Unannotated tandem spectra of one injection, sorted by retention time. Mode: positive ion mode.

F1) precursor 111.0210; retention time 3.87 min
97.0100 <100>; 88.0054 <96>; 106.0162 <71>; 87.0030 <59>; 99.0133 <35>; 96.0080 <31>; 100.0133 <18>; 88.0725 <16>; 91.0104 <15>; 109.0257 <15>; 77.9974 <14>; 78.9997 <11>; 99.9483 <8>

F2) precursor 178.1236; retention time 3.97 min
178.1255 <100>; 119.0484 <12>; 121.1043 <10>; 117.0731 <8>; 119.0867 <8>; 75.0634 <8>; 124.9599 <6>; 128.9884 <6>; 161.1350 <5>; 129.0730 <5>; 131.0871 <5>; 118.9402 <4>

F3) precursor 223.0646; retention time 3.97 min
223.0615 <100>; 207.0299 <57>; 149.0427 <43>; 200.9736 <43>; 185.9278 <38>; 191.0009 <34>; 137.0802 <33>; 117.0666 <31>; 199.9904 <31>; 156.9811 <27>; 163.0379 <27>; 206.9971 <27>; 210.0080 <26>; 113.9667 <20>; 209.0165 <20>; 180.9639 <19>; 195.0335 <19>

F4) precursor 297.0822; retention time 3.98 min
283.0284 <100>; 225.0479 <96>; 265.0217 <78>; 284.0349 <78>; 297.0802 <71>; 146.0632 <64>; 249.9107 <60>; 203.8829 <53>; 145.0522 <51>; 217.9017 <47>; 277.8402 <47>; 268.9658 <45>; 221.8955 <44>; 249.1895 <44>; 275.9114 <42>; 181.0079 <40>; 231.8999 <40>; 227.0199 <38>; 263.2098 <38>; 278.8742 <38>; 276.2659 <36>; 177.0216 <35>; 238.1446 <35>; 145.0963 <33>; 158.9639 <33>; 216.8947 <33>; 249.0430 <33>; 258.2512 <31>

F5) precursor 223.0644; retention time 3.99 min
207.0285 <100>; 209.0170 <75>; 147.0013 <65>; 119.0506 <63>; 191.0047 <62>; 164.9857 <58>; 214.9840 <54>; 133.0650 <48>; 165.1648 <44>; 223.0626 <44>; 142.0198 <38>; 167.0231 <38>; 135.0450 <35>; 137.9630 <35>; 155.9753 <21>

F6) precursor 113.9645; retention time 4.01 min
113.9642 <100>; 91.9663 <18>; 100.9428 <15>; 102.9530 <12>; 90.9473 <8>

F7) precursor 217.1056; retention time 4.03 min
217.1074 <100>; 192.9747 <12>; 174.9586 <11>; 174.9903 <11>; 115.9731 <10>; 173.9890 <10>; 176.0212 <10>; 143.9898 <8>; 198.0922 <8>; 97.0638 <7>; 174.9037 <7>; 152.9362 <5>; 113.0322 <5>

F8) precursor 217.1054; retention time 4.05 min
217.1040 <100>; 133.9313 <15>; 132.9609 <11>; 175.9846 <9>; 174.9582 <8>; 155.9754 <8>; 153.9400 <7>; 175.9555 <7>; 172.9799 <5>; 193.9955 <5>; 174.9926 <5>

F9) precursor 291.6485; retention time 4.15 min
245.1122 <100>; 213.1111 <95>; 192.9608 <83>; 283.1429 <79>; 126.0043 <76>; 266.9518 <74>; 237.1317 <71>; 239.9476 <69>; 136.9315 <67>; 191.0151 <64>; 269.0331 <62>; 273.9087 <62>; 164.0169 <60>; 181.0500 <60>; 201.0892 <60>; 210.9663 <60>; 184.0705 <57>; 249.0275 <57>; 270.9941 <57>; 248.9310 <55>; 275.1615 <55>; 91.0513 <50>; 191.1369 <48>; 192.9128 <48>; 254.8444 <48>; 218.9237 <45>; 193.9089 <43>; 219.0634 <43>

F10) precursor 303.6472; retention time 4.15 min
113.0643 <100>; 240.1133 <89>; 186.0764 <83>; 184.0731 <81>; 192.9621 <74>; 295.3389 <74>; 269.1514 <72>; 166.9852 <70>; 210.9757 <68>; 162.8980 <60>; 276.0328 <57>; 144.0685 <55>; 181.0976 <55>; 153.9912 <53>; 115.9635 <51>; 154.9495 <51>; 159.1091 <51>; 118.9224 <49>; 175.1148 <49>; 193.9643 <49>; 218.0578 <49>; 284.8128 <49>; 190.9687 <45>; 79.0562 <40>; 219.0645 <38>; 266.9798 <38>; 118.0693 <36>; 286.9115 <36>

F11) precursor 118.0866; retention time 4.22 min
118.0876 <100>; 76.9335 <12>

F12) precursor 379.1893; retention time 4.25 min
379.1889 <100>; 194.9737 <17>; 236.9354 <15>; 377.2622 <15>; 330.9398 <12>; 277.9517 <12>; 281.1663 <12>; 336.1674 <12>; 152.0612 <11>; 247.0901 <11>; 352.8831 <10>; 290.8526 <10>; 374.3978 <10>; 318.9352 <10>; 246.8388 <9>; 256.8158 <8>; 276.0456 <8>; 325.9399 <8>; 363.2806 <8>; 293.7914 <8>; 324.9166 <7>; 210.8846 <7>; 269.2328 <7>; 377.1720 <6>; 200.1081 <6>; 353.8700 <5>; 363.3279 <5>; 335.8335 <5>

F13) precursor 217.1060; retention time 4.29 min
217.1042 <100>; 192.9652 <13>; 134.9331 <8>; 151.9410 <8>; 158.0280 <7>; 133.9600 <7>; 185.1081 <7>; 169.9533 <6>; 177.0029 <6>; 200.9672 <5>; 171.9486 <4>

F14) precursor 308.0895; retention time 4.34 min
285.0756 <100>; 261.9333 <24>; 113.0464 <19>; 258.8506 <17>; 277.0018 <16>; 174.9077 <15>; 188.0273 <15>; 303.0903 <14>; 269.1868 <14>; 284.9157 <14>; 243.9081 <14>; 285.9238 <13>; 286.9753 <13>; 163.1450 <12>; 218.8783 <12>; 268.9466 <12>; 158.9047 <11>; 284.9544 <11>; 289.2368 <11>; 217.0821 <11>; 246.9780 <11>; 156.8908 <10>; 189.0687 <10>; 130.0543 <10>; 131.0886 <10>; 154.0475 <10>; 266.9460 <10>; 267.9036 <10>

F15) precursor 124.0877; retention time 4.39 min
124.0883 <100>; 119.0213 <41>; 105.9347 <39>; 116.9710 <32>; 113.9645 <19>

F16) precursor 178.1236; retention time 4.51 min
178.1255 <100>; 119.0496 <15>; 158.9971 <14>; 101.0956 <12>; 117.0708 <11>; 97.9910 <10>; 91.0528 <9>; 133.0941 <8>; 152.0246 <8>; 98.9755 <7>; 135.9246 <6>; 155.0387 <5>

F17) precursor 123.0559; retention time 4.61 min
123.0559 <100>; 98.0308 <8>; 113.9658 <4>

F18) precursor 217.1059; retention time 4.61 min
217.1048 <100>; 133.9277 <13>; 133.0702 <10>; 194.9691 <10>; 118.0798 <9>; 151.9437 <9>; 169.9528 <8>; 172.9824 <8>; 92.9009 <7>; 192.9100 <7>; 177.0113 <6>; 168.9814 <5>

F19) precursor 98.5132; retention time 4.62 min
98.5135 <100>; 96.0103 <28>

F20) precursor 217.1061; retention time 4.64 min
217.1053 <100>; 133.9625 <15>; 192.9868 <11>; 100.9908 <11>; 174.9681 <10>; 205.9931 <10>; 142.8891 <10>; 133.9380 <6>; 150.9707 <6>

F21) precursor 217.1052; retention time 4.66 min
217.1078 <100>; 156.9942 <16>; 147.0038 <13>; 212.9618 <12>; 158.0190 <10>; 149.9586 <10>; 156.8962 <9>; 194.9672 <7>; 151.9410 <6>; 151.9691 <6>; 172.9560 <5>

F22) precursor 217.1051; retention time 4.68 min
217.1029 <100>; 133.9311 <27>; 191.9968 <11>; 189.0011 <11>; 193.9828 <10>; 151.9439 <9>; 98.9747 <8>; 192.9823 <8>; 198.1428 <8>; 185.0259 <8>; 177.0070 <8>; 174.9529 <6>

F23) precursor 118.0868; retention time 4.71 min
118.0875 <100>; 85.9487 <7>

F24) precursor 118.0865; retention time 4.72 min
118.0881 <100>; 104.9390 <8>

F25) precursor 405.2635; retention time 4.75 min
405.2598 <100>; 135.1166 <11>; 272.0760 <9>; 384.0351 <8>; 365.9220 <7>; 371.8958 <7>; 383.9497 <7>; 380.0706 <6>; 215.9990 <6>; 269.1454 <6>; 377.0359 <6>; 181.0085 <6>; 83.0866 <6>; 264.9039 <6>; 359.8617 <6>; 115.0860 <5>; 262.9556 <5>; 184.0712 <5>; 251.9493 <5>; 275.8875 <5>; 279.8611 <5>; 380.8977 <4>; 162.9023 <4>; 246.9241 <4>; 383.1662 <4>; 304.0485 <3>; 339.1605 <3>; 380.2419 <3>

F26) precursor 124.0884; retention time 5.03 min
124.0878 <100>; 80.0523 <24>; 109.0402 <16>; 110.9418 <16>; 83.0594 <15>

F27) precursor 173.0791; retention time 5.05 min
173.0774 <100>; 102.9508 <10>; 149.9320 <9>; 156.9295 <8>; 130.9324 <8>; 131.9765 <7>; 149.9598 <7>; 154.9676 <7>; 167.9284 <6>; 111.0453 <5>; 152.1413 <5>

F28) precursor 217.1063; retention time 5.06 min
217.1045 <100>; 161.9830 <15>; 142.0164 <14>; 211.9875 <14>; 159.0003 <13>; 118.9270 <13>; 139.9988 <12>; 132.9588 <11>; 174.9594 <11>; 135.9261 <11>; 152.9917 <11>; 98.9776 <9>; 133.9288 <9>; 115.9620 <9>; 151.0572 <9>; 192.9885 <9>; 202.0720 <8>; 191.9718 <7>; 172.9867 <6>

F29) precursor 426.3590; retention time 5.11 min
426.3622 <100>; 85.0280 <20>; 181.1133 <13>; 385.3087 <12>; 203.1288 <11>; 243.0893 <11>; 95.0816 <11>; 369.9390 <10>; 241.8771 <10>; 359.8736 <10>; 369.8805 <9>; 312.9099 <9>; 314.9520 <9>; 340.8546 <9>; 326.1508 <8>; 144.1003 <8>; 305.9944 <8>; 324.8984 <8>; 363.8398 <8>; 369.1678 <8>; 382.8156 <8>; 361.7797 <7>; 173.9852 <7>; 410.8586 <7>; 344.8596 <6>; 329.8279 <6>; 405.0797 <6>; 338.0757 <4>

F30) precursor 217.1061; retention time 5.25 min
217.1046 <100>; 174.9564 <19>; 128.9911 <13>; 214.9331 <9>; 192.9045 <8>; 90.9778 <7>; 215.1245 <7>; 209.0010 <6>; 192.9735 <6>; 135.9299 <6>; 192.9913 <6>; 112.9685 <5>

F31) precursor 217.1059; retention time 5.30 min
217.1058 <100>; 172.9636 <11>; 84.9637 <10>; 146.9501 <10>; 174.9790 <10>; 173.0927 <9>; 135.1199 <9>; 131.1579 <9>; 151.9272 <8>; 134.9399 <8>; 207.2381 <7>; 192.9819 <6>; 118.9632 <6>; 153.9346 <6>; 191.0191 <5>; 116.9944 <4>; 207.0354 <4>

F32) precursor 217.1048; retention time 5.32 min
217.1048 <100>; 151.9420 <16>; 174.9625 <15>; 154.9797 <11>; 162.1038 <11>; 197.9151 <11>; 176.9499 <9>; 115.9670 <8>; 159.0172 <8>; 169.0345 <8>; 193.9594 <8>; 150.9667 <6>; 135.9285 <6>; 155.9725 <4>; 169.9551 <4>

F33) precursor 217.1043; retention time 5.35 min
217.1042 <100>; 151.9422 <14>; 204.0622 <10>; 133.9787 <9>; 175.9749 <8>; 94.0710 <8>; 175.9100 <7>; 118.0754 <7>; 214.9869 <7>; 147.0912 <6>; 186.7903 <6>; 185.9328 <6>; 203.1423 <6>; 174.9573 <5>; 192.9197 <5>; 200.0242 <5>; 192.9802 <4>; 133.9281 <4>; 196.0182 <4>; 175.1000 <3>

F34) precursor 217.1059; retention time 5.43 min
217.1023 <100>; 192.9770 <11>; 134.9405 <10>; 136.0638 <8>; 172.0878 <7>; 130.9986 <7>; 210.9110 <7>; 153.9355 <6>; 210.9826 <6>; 206.8964 <6>; 201.9144 <5>; 123.0889 <4>; 121.0643 <4>; 174.9494 <4>; 201.0365 <4>; 166.9977 <4>

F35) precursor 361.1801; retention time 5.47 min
361.1790 <100>; 266.9676 <11>; 332.9262 <11>; 303.2009 <9>; 130.0510 <7>; 260.9960 <7>; 330.4084 <7>; 159.0784 <6>; 335.2815 <6>; 350.8814 <6>; 256.2326 <6>; 276.8823 <6>; 358.9785 <6>; 359.1326 <6>; 243.0037 <5>; 335.8596 <5>; 210.8822 <5>; 322.0173 <5>; 317.8479 <5>; 334.8817 <5>; 195.0967 <4>; 298.8049 <4>; 284.9077 <3>; 275.1839 <3>; 277.9268 <3>

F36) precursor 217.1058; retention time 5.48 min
217.1062 <100>; 151.9406 <13>; 167.9731 <12>; 177.0205 <10>; 137.0964 <10>; 200.1149 <9>; 176.0966 <9>; 135.9252 <8>; 159.0808 <8>; 181.1680 <8>; 174.9870 <8>; 194.9611 <8>; 133.9332 <7>; 134.9346 <7>; 147.9878 <7>; 192.9806 <6>; 210.9142 <5>; 191.9938 <4>

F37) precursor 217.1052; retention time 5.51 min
217.1060 <100>; 151.9407 <22>; 182.1246 <9>; 135.8972 <8>; 133.9303 <8>; 172.9810 <6>; 194.9792 <6>; 196.9716 <6>; 201.1593 <5>; 211.9243 <5>; 135.9262 <5>; 205.0553 <4>; 176.9573 <3>; 155.0616 <3>

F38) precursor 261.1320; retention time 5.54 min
261.1325 <100>; 225.1119 <18>; 185.9916 <13>; 159.0020 <12>; 254.9086 <11>; 218.9766 <10>; 150.9755 <10>; 201.1637 <9>; 195.0191 <7>; 161.0964 <6>

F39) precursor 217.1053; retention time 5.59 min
217.1071 <100>; 133.9258 <10>; 151.9432 <9>; 191.9951 <8>; 176.9744 <7>; 169.9844 <6>; 176.9987 <6>; 174.9544 <5>

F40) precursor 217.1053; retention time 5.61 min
217.1032 <100>; 133.9299 <22>; 135.1192 <9>; 184.0447 <8>; 176.9689 <8>; 210.9062 <7>; 188.9778 <5>; 192.9654 <5>

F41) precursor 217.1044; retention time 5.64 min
217.1074 <100>; 133.9322 <16>; 126.9711 <13>; 177.0173 <10>; 205.0679 <10>; 192.9106 <8>; 195.0432 <8>; 151.9815 <6>; 115.9600 <5>; 192.9660 <5>

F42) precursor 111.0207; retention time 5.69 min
97.0107 <100>; 87.0036 <66>; 109.0214 <43>; 100.0136 <38>; 98.0038 <30>; 106.0148 <29>; 99.0125 <23>; 89.0054 <21>; 96.0113 <20>; 88.0079 <17>; 91.0871 <10>; 99.9413 <10>; 88.9514 <10>

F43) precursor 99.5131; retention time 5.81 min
96.0101 <100>; 97.0091 <53>; 87.0063 <47>; 89.0090 <39>; 98.0061 <37>; 94.0530 <33>; 96.1295 <25>

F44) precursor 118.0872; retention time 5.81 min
118.0878 <100>; 107.0238 <10>; 106.0087 <10>; 76.9330 <6>

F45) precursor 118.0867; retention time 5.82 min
118.0877 <100>; 94.9450 <5>

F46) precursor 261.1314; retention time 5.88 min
261.1340 <100>; 189.9348 <17>; 193.9089 <12>; 136.0619 <11>; 187.9258 <10>; 248.1056 <10>; 149.0138 <9>; 247.9454 <9>; 196.9394 <8>; 135.0001 <7>; 221.9209 <7>; 116.9897 <6>; 236.9811 <5>; 179.9602 <4>; 199.1697 <4>

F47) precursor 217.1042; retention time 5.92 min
217.1040 <100>; 151.9380 <10>; 135.9200 <9>; 202.0168 <8>; 191.0316 <8>; 158.0166 <8>; 174.9994 <8>; 158.1556 <7>; 160.9127 <7>; 195.0293 <7>; 136.9305 <7>; 176.9528 <6>; 200.9717 <6>; 151.9672 <6>; 178.1509 <6>; 192.9015 <6>; 173.0894 <6>; 105.0352 <5>; 208.8405 <5>; 153.9417 <4>

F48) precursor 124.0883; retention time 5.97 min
124.0896 <100>; 113.9635 <31>; 122.0238 <25>; 84.0415 <21>; 109.8823 <19>

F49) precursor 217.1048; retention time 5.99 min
217.1031 <100>; 177.0059 <10>; 206.0478 <7>; 90.9808 <7>; 207.1166 <7>; 155.9727 <6>; 191.9733 <6>; 210.9178 <6>; 194.9732 <6>; 194.9955 <6>; 140.0007 <5>; 156.8925 <5>; 151.9413 <5>; 140.9678 <4>; 157.0110 <4>; 195.0160 <4>; 135.9275 <4>; 151.9050 <3>; 137.9258 <3>

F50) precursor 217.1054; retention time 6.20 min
217.1064 <100>; 133.9296 <14>; 192.9068 <10>; 177.0070 <9>; 194.9581 <8>; 142.9587 <7>; 135.9643 <7>; 151.9410 <7>; 193.9698 <6>; 172.9766 <6>; 209.9925 <6>; 85.9363 <5>; 172.0843 <5>; 176.9509 <5>; 192.9727 <4>

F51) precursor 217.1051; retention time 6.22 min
217.1072 <100>; 133.9362 <15>; 151.9374 <11>; 171.0504 <11>; 185.0732 <11>; 186.9644 <10>; 132.9555 <9>; 111.0179 <9>; 192.9748 <9>; 86.0604 <8>; 198.9187 <7>; 149.0090 <6>; 192.9503 <6>; 128.9839 <5>; 199.1520 <4>

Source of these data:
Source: Mus musculus
Acquired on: Bruker impact HD (Q-TOF)
Study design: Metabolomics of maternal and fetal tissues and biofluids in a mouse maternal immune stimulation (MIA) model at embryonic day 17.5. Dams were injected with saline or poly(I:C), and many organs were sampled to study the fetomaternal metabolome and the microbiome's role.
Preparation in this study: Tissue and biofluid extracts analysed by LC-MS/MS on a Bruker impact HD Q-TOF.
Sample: time: embryonic day 17.5
Title: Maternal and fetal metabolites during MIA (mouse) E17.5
